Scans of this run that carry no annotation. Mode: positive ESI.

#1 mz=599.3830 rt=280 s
101.123 269
114.088 523
114.097 193
154.131 211
227.173 203
228.158 531
242.144 340
311.190 274
320.206 191
337.217 763
341.242 586
342.252 278
350.217 182
355.215 180
355.228 628
356.234 315
358.266 452
365.129 249
367.130 236
437.212 265
441.231 269
450.294 215
454.331 182
468.304 539
510.188 282
551.142 369
555.192 186
557.256 236
560.195 249
563.387 302
564.394 370
567.230 166
581.380 921
581.401 999
582.357 211
582.409 750

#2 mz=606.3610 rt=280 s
96.058 328
133.086 234
135.009 219
139.076 211
145.087 258
145.105 219
163.114 258
168.093 265
174.130 304
185.122 234
229.101 297
261.178 242
276.065 242
293.098 382
312.104 226
316.061 297
379.061 219
380.226 289
390.238 234
392.124 343
395.247 476
402.190 320
405.466 578
407.228 343
507.190 999
508.243 219
525.876 523
533.777 617
546.236 242
546.299 523
552.253 250
562.579 312
571.279 219
587.106 547
589.324 351
597.659 258

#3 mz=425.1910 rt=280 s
98.063 453
108.040 408
109.107 462
110.101 408
114.089 681
114.097 369
119.087 399
127.043 516
139.039 508
153.093 426
156.113 444
156.144 444
169.075 426
174.070 444
187.145 417
188.121 408
198.095 462
207.107 571
213.132 435
215.131 480
219.096 480
260.157 508
273.122 480
276.175 589
278.214 381
296.189 598
308.101 371
317.157 444
320.965 580
323.243 535
324.192 363
344.164 508
407.161 417
408.237 999
408.272 508
425.188 735

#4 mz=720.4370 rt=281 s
110.075 965
203.083 508
247.029 999
274.152 491
285.918 406
292.132 406
346.090 474
350.089 406
376.184 847
385.165 592
388.071 457
396.164 694
404.139 440
459.696 508
478.915 440
487.172 474
493.312 897
503.129 847
527.213 745
544.907 508
549.252 525
559.586 643
567.109 559
588.257 626
592.408 694
597.147 457
644.287 694
662.439 508
673.334 745
678.638 474
680.323 474
681.893 440
695.358 508
700.292 423
702.310 982
702.335 423

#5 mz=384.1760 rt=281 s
99.087 202
100.112 225
110.070 220
114.092 445
116.107 209
120.050 193
120.081 174
121.104 197
123.078 260
129.062 330
146.064 165
147.114 284
149.107 170
152.113 343
156.084 234
156.104 183
167.100 271
174.112 183
178.132 197
184.148 316
188.114 170
195.121 188
197.083 247
205.113 279
206.125 202
213.073 247
263.136 183
278.113 183
286.154 183
321.165 202
348.224 999
366.184 225
366.276 174
367.194 206
367.212 453
384.177 367

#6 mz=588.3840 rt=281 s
109.060 402
120.043 340
133.082 484
137.058 319
149.063 567
211.102 371
215.151 412
220.062 309
235.114 319
245.092 288
284.193 330
302.140 607
344.146 371
360.150 288
363.143 391
381.666 731
386.675 288
392.800 391
406.170 350
407.272 494
408.274 330
416.185 844
430.131 319
433.106 474
434.270 319
463.216 422
470.252 515
473.188 309
510.136 340
512.289 438
531.268 288
547.176 412
553.208 494
571.228 412
572.214 999
572.257 412

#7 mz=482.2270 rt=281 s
107.057 390
114.102 614
126.083 385
144.957 510
154.132 999
155.097 375
176.075 795
208.137 447
209.115 385
217.130 479
218.118 479
219.111 458
227.095 364
237.065 749
265.124 385
272.179 447
283.141 440
310.146 437
310.175 447
314.185 708
321.094 572
326.154 385
365.147 447
381.218 447
386.247 395
422.158 364
424.246 572
426.269 385
436.196 395
441.304 604
447.287 666
447.308 520
464.288 355
465.238 583
465.263 656
465.297 395

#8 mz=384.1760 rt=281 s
83.087 250
91.054 255
91.062 229
95.048 213
96.062 271
97.069 260
100.110 401
107.094 401
112.117 541
114.090 385
122.086 229
123.077 198
128.074 245
137.096 230
147.094 229
151.083 338
158.099 203
165.132 208
177.093 271
179.105 286
192.139 312
204.112 229
223.099 203
228.167 234
232.186 192
238.107 192
253.059 380
253.085 219
265.158 375
302.154 343
303.124 316
348.229 999
366.216 229
366.230 245
366.275 198
367.181 714

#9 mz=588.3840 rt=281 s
147.090 83
171.089 69
191.036 57
194.135 52
203.119 56
245.189 39
253.091 44
258.115 62
273.105 47
296.212 46
305.111 49
311.157 72
312.133 40
318.038 49
326.143 74
338.249 40
338.786 59
342.136 66
346.351 43
359.179 57
382.191 84
403.251 40
437.181 74
440.957 39
474.230 43
474.359 53
515.200 43
517.280 47
545.282 67
570.235 44
570.422 73
571.245 42
571.285 59
571.314 44
572.310 83
588.383 999

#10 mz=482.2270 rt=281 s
55.023 349
97.067 368
99.041 387
106.073 452
120.068 358
134.128 387
142.124 349
146.116 575
149.035 349
173.136 368
217.059 349
220.156 443
233.161 349
239.145 528
241.097 349
243.151 349
251.180 358
290.158 396
295.178 452
309.113 339
322.186 349
348.201 368
359.169 368
363.281 346
369.169 349
375.237 537
395.223 566
396.120 358
420.194 368
421.254 857
436.267 349
447.300 660
452.124 481
464.248 433
464.307 999
465.178 641

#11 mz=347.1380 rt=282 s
84.086 269
112.113 470
121.104 283
124.078 507
132.132 403
144.083 298
149.023 403
155.131 582
160.056 321
160.113 313
171.056 298
184.114 395
185.093 283
200.146 291
201.083 537
203.151 358
206.160 291
210.158 261
212.035 358
212.915 283
218.141 321
219.105 283
220.091 261
225.207 418
231.149 291
236.181 291
247.158 306
249.116 999
249.134 254
258.126 276
265.159 298
268.204 254
271.184 306
302.218 343
312.212 321
330.206 418

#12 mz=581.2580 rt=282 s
123.086 500
139.079 454
226.160 341
228.178 375
245.114 318
246.048 341
268.189 318
283.138 567
296.131 341
297.190 420
308.973 341
319.132 533
357.213 454
367.741 318
400.202 443
418.244 669
421.351 420
451.199 352
453.265 352
457.329 556
465.237 726
467.315 522
468.313 772
476.325 522
477.132 420
491.296 318
494.924 420
502.168 363
502.434 375
522.293 329
539.286 431
545.909 942
563.349 999
564.190 443
564.279 507
573.304 329

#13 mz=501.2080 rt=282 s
83.050 406
98.097 465
109.068 441
112.108 488
127.077 465
135.083 616
149.028 441
154.128 465
166.123 883
189.076 965
191.116 503
212.156 476
213.083 441
215.118 767
233.108 395
243.082 465
243.186 500
267.247 709
273.048 430
299.178 395
315.142 395
324.200 546
337.101 395
353.083 999
367.208 546
385.137 476
402.241 616
419.171 534
430.146 418
442.260 836
448.195 465
457.103 453
457.287 418
483.237 430
483.262 500
484.278 720

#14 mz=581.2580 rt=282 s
104.107 839
123.080 518
138.066 660
187.119 518
210.189 589
231.029 589
261.145 702
272.180 821
300.145 500
313.132 660
330.665 910
343.066 660
348.213 821
373.233 839
375.205 571
378.095 678
381.214 999
385.258 518
392.163 518
397.168 500
403.078 768
421.702 500
423.157 624
423.695 731
431.724 518
440.173 642
453.233 768
460.373 768
478.851 500
537.346 607
544.767 500
563.294 785
564.172 922
564.268 589
565.266 660
568.965 660

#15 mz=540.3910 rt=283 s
114.090 999
226.193 108
227.172 671
227.190 262
228.159 294
228.188 140
244.206 233
259.024 125
259.093 111
279.207 264
282.192 111
290.118 262
310.090 299
323.243 117
324.734 122
339.273 200
340.258 499
340.270 468
341.249 448
352.127 112
368.263 117
393.284 124
409.320 140
410.300 367
413.115 159
451.270 125
493.211 128
496.318 120
500.313 137
505.382 162
506.161 108
522.241 125
522.403 253
523.258 165
523.394 370
524.391 399

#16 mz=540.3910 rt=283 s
114.067 150
114.091 686
120.086 93
163.115 93
166.110 98
166.119 145
185.101 109
189.129 122
209.164 148
213.140 111
216.130 119
226.191 124
227.175 999
227.199 138
228.150 106
228.170 170
244.205 168
310.205 137
340.258 151
340.270 227
341.241 331
341.266 215
357.278 98
388.146 191
392.156 91
393.292 96
393.314 186
409.311 160
410.305 220
411.307 101
429.164 114
442.187 104
474.145 150
522.179 98
522.401 145
523.392 531

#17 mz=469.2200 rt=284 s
107.053 405
112.118 973
114.096 425
135.044 632
165.140 484
174.152 889
184.083 642
189.132 405
196.169 770
204.071 484
228.162 464
230.229 385
268.198 404
268.224 999
269.230 444
282.149 810
294.183 365
322.243 405
324.231 385
325.166 385
328.157 435
332.253 622
347.103 435
349.262 355
358.180 365
381.232 879
410.191 365
411.190 423
411.205 367
433.300 395
434.261 375
434.785 444
439.360 602
451.200 425
451.224 405
451.275 533

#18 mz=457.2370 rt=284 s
80.051 393
86.101 382
112.112 404
116.108 323
133.088 444
159.113 444
168.080 535
174.146 645
180.070 393
191.150 333
229.146 464
230.146 333
236.131 393
246.168 528
268.157 333
272.160 404
272.208 363
275.126 585
278.188 383
280.185 505
282.147 424
286.142 645
287.088 474
299.110 414
309.198 372
314.186 565
328.221 999
375.167 397
385.205 383
395.888 373
398.213 404
403.145 383
439.194 567
439.215 714
440.196 850
452.868 434

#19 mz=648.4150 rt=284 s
177.104 201
191.076 331
277.097 237
280.029 338
292.200 194
304.126 366
304.140 494
307.157 259
323.195 223
354.160 244
360.198 345
363.059 266
365.211 252
367.212 259
375.287 374
378.020 445
391.148 208
395.256 216
402.205 208
479.370 999
521.562 295
541.690 216
551.729 223
564.219 266
579.330 295
583.355 338
585.215 223
589.234 244
591.637 237
596.146 237
601.969 237
603.219 273
603.977 409
626.405 331
630.286 288
639.805 374

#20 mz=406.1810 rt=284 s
109.099 251
120.087 217
147.074 184
149.027 439
170.123 272
173.079 184
178.121 201
180.077 205
207.062 339
208.081 314
229.045 617
232.101 263
236.137 180
248.136 192
249.153 297
253.117 506
261.072 251
288.215 255
296.976 217
307.061 197
320.167 251
328.235 226
349.164 351
362.192 196
365.194 999
366.219 247
367.172 205
371.243 180
388.193 230
388.257 241
389.188 192
389.205 226
389.221 188
389.250 212
389.262 274
406.185 624

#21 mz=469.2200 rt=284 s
89.066 470
114.090 602
115.105 584
149.095 318
181.092 447
182.154 348
184.068 395
184.078 999
185.077 318
194.124 780
227.183 398
229.100 432
233.160 447
268.721 333
268.730 371
269.235 447
275.205 561
277.229 379
289.165 326
297.040 447
308.194 492
321.109 326
324.764 391
326.287 417
341.241 341
367.198 455
382.236 492
391.146 379
394.149 507
404.812 364
411.209 659
423.213 348
428.761 379
435.330 477
451.298 515
467.347 485

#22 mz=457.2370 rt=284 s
123.082 225
127.074 204
133.086 225
137.046 241
143.107 204
151.073 204
158.101 340
166.057 241
174.142 209
186.028 288
189.137 256
201.093 193
227.170 199
232.090 209
271.101 225
281.206 376
282.066 277
283.089 261
287.074 193
298.177 204
299.149 188
327.660 214
329.122 204
371.063 340
379.249 209
395.208 261
398.179 214
399.182 334
400.247 261
412.157 219
439.183 350
440.203 256
440.231 235
440.251 272
440.320 329
457.237 999

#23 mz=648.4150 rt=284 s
172.033 444
172.039 217
174.145 217
235.187 217
265.118 261
279.143 232
298.106 253
304.131 282
304.146 224
323.108 318
350.187 253
365.202 456
366.187 259
366.196 554
367.214 232
383.161 289
391.131 427
412.150 398
442.218 253
446.239 268
472.372 282
478.320 434
482.122 369
510.282 340
547.341 311
553.789 376
576.276 412
596.113 224
602.003 557
602.971 999
603.962 340
605.090 297
621.386 376
627.743 376
631.260 224
632.206 434

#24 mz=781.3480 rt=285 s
112.087 16
134.054 37
199.089 22
215.089 23
218.074 15
249.162 15
275.168 14
330.164 16
366.184 14
373.105 15
382.242 19
401.124 21
409.068 16
414.196 18
427.687 15
450.137 15
488.144 17
497.180 27
543.235 15
546.666 18
609.645 27
611.302 15
611.625 28
650.260 18
653.838 39
657.772 32
698.232 18
732.221 15
751.336 41
763.341 215
763.375 59
764.336 36
764.378 22
764.570 16
765.319 19
781.353 999

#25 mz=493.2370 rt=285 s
111.048 260
129.107 275
152.057 260
152.070 393
157.100 291
173.123 307
187.102 260
192.169 315
220.076 362
246.093 323
265.104 315
268.170 590
281.128 999
292.067 299
294.149 354
310.122 386
319.167 260
344.136 260
348.189 417
354.669 496
378.107 409
383.162 496
390.154 330
393.118 291
396.298 370
406.214 275
415.179 315
419.141 808
423.242 480
434.215 307
436.235 299
447.289 323
476.216 551
476.280 740
483.513 559
485.250 330

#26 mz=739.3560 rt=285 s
173.130 36
215.094 56
353.275 47
362.151 30
435.771 30
472.725 30
520.743 47
523.109 35
558.341 42
607.737 32
702.337 31
718.906 32
721.297 43
721.355 999
722.148 42
722.357 407
723.399 30
724.379 51
739.363 114

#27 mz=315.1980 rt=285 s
79.057 52
97.068 85
103.058 51
107.084 44
109.108 33
113.925 33
114.093 999
115.098 100
121.107 109
122.107 42
131.121 44
134.097 57
136.071 40
138.086 47
146.104 47
149.097 49
150.134 49
158.125 61
163.074 56
172.116 42
174.028 87
181.087 77
184.117 57
210.128 35
216.140 44
231.110 53
234.136 66
243.167 36
257.094 34
278.197 35
280.159 49
280.174 37
288.110 35
297.100 45
298.137 71
300.145 35

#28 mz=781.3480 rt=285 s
138.051 13
140.074 35
219.072 11
249.075 16
265.076 11
326.250 12
351.132 11
376.175 14
383.257 13
399.215 12
421.118 13
441.233 14
455.190 12
491.091 11
505.213 13
514.326 15
562.214 19
578.650 12
608.266 11
612.115 13
613.173 11
619.307 13
622.675 18
655.236 13
675.613 19
721.444 18
737.014 13
745.246 16
745.848 13
754.478 13
757.554 17
763.341 146
763.401 22
764.340 73
771.360 27
781.356 999

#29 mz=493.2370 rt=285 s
91.058 491
109.105 408
112.112 308
126.092 283
146.030 466
153.057 333
157.074 466
161.132 283
167.043 308
189.150 999
205.078 316
213.132 350
231.103 341
241.885 291
244.156 300
247.071 375
261.094 408
265.099 423
273.142 300
293.180 300
308.187 308
312.074 400
318.142 300
359.181 300
364.219 416
375.106 450
376.184 300
393.024 300
419.130 316
419.209 325
431.190 358
435.140 291
446.123 300
475.246 833
476.271 658
477.193 308

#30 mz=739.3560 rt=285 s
186.161 48
232.093 48
247.119 49
282.056 67
283.203 48
284.181 48
311.146 86
342.143 111
348.116 48
365.207 139
373.215 44
381.062 69
394.213 46
395.195 58
396.171 46
397.247 62
474.141 60
547.199 53
548.689 48
553.923 46
590.202 46
604.982 74
608.258 104
609.328 46
609.551 69
626.306 49
658.122 46
696.333 58
697.119 53
721.256 51
721.322 60
721.363 999
722.302 63
722.341 136
722.369 180
739.348 243

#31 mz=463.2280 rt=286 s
116.113 187
117.030 140
122.112 196
124.088 140
127.074 128
133.069 105
135.092 126
144.061 111
193.103 187
194.045 140
202.067 222
207.151 181
208.133 108
222.084 199
224.162 131
231.106 134
233.082 137
251.148 210
257.104 102
289.124 105
297.185 105
305.077 114
311.138 152
319.168 102
323.252 166
338.229 99
349.187 999
350.182 228
371.170 96
392.165 96
399.158 196
405.179 120
405.205 114
406.222 152
406.252 111
445.236 248

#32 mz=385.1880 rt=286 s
97.106 106
100.111 119
112.118 113
114.092 209
134.114 153
143.108 144
155.138 164
157.110 106
158.090 117
171.120 128
174.155 153
175.126 117
179.143 139
181.107 114
191.093 125
211.047 183
213.124 169
222.183 134
222.193 141
239.056 153
242.113 111
244.133 117
256.176 147
258.148 108
271.181 155
272.133 130
274.146 208
304.160 142
305.172 122
326.176 122
367.194 267
367.225 293
367.243 111
368.182 291
368.224 228
385.187 999

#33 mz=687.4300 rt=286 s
132.071 407
181.077 423
182.075 407
203.129 897
236.100 457
259.095 491
267.137 457
320.008 457
350.195 389
357.126 407
358.203 593
359.090 796
387.112 949
405.202 440
406.244 407
413.231 491
431.189 440
445.276 423
456.934 508
490.170 423
492.783 474
511.228 407
511.323 423
515.353 559
519.321 423
524.323 407
529.656 508
537.463 508
570.205 440
609.023 559
612.243 779
630.608 407
651.310 796
667.322 407
670.322 407
674.676 999

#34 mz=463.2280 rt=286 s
87.063 141
100.031 148
114.090 218
114.097 159
128.069 190
134.102 259
135.087 206
148.077 183
153.095 354
164.101 137
179.080 133
180.108 148
227.040 133
258.156 137
272.151 225
281.168 213
291.129 133
295.146 221
300.686 164
312.044 148
335.137 148
343.093 145
349.181 999
349.196 785
350.190 141
364.185 209
365.152 175
381.215 152
401.113 206
420.261 183
427.246 168
433.228 282
445.287 206
446.211 175
446.266 160
463.229 874

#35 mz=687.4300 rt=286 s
133.928 515
167.121 390
199.095 406
229.147 421
245.148 561
279.171 515
281.150 406
304.097 811
313.107 374
320.100 390
342.112 374
396.103 390
405.105 500
432.201 437
472.203 640
486.806 686
489.255 390
506.037 515
514.097 390
526.214 390
538.781 500
552.567 406
557.174 406
561.774 437
567.625 437
585.155 999
595.374 406
627.299 484
628.687 406
638.748 561
642.571 500
645.724 374
648.225 374
660.266 796
669.237 843
678.342 421

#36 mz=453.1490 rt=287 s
100.117 232
101.077 324
114.093 232
121.030 152
124.070 264
125.100 228
129.052 268
151.105 296
195.155 164
215.100 320
221.079 160
225.164 260
228.169 172
247.128 160
265.113 172
270.203 152
271.101 196
278.182 448
283.170 164
287.040 196
290.115 204
305.160 999
318.216 316
330.176 160
335.205 156
349.210 188
365.124 156
365.205 156
374.165 316
381.735 164
407.108 152
418.211 204
435.200 201
435.338 236
435.357 212
436.281 179

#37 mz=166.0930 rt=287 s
55.056 82
77.039 179
79.055 57
83.017 63
83.050 85
84.046 85
84.957 999
84.964 770
91.053 57
92.054 78
93.032 57
93.073 94
104.999 78
105.069 104
115.056 66
120.086 135
122.069 66
129.067 57
136.069 60
139.053 82
139.066 85
140.056 138
152.040 75
152.063 185

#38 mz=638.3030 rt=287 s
138.098 47
310.174 56
311.143 84
598.984 74
620.310 999
621.314 289
638.312 162

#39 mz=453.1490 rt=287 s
70.071 148
81.074 217
98.062 127
112.110 234
122.102 124
123.087 227
129.050 124
169.115 185
182.162 131
209.178 141
217.103 213
219.079 120
236.143 210
249.129 158
277.188 203
282.146 169
283.054 234
292.217 169
305.159 999
317.151 134
329.213 296
333.185 127
334.173 169
339.075 144
373.138 134
375.176 172
375.249 127
380.204 224
393.232 138
394.219 138
435.171 155
435.198 261
435.318 206
436.167 148
436.218 267
436.305 330

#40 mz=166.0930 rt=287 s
55.060 62
75.047 59
77.040 68
79.055 56
81.076 257
83.083 71
84.047 59
84.054 145
84.957 323
84.967 999
91.052 65
91.056 56
92.052 68
93.064 62
94.061 62
94.066 65
95.955 71
108.077 53
108.088 124
109.071 95
115.057 80
120.084 77
121.090 168
122.018 59
123.064 53
123.073 127
124.080 121
130.067 56
137.054 56
139.048 59
139.062 402
140.050 80
149.067 112
152.064 62

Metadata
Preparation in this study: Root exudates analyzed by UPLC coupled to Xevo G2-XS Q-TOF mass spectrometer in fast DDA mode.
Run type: pooled QC
Study: CoverCrop RootExudates LCMS/MS DDA
MassIVE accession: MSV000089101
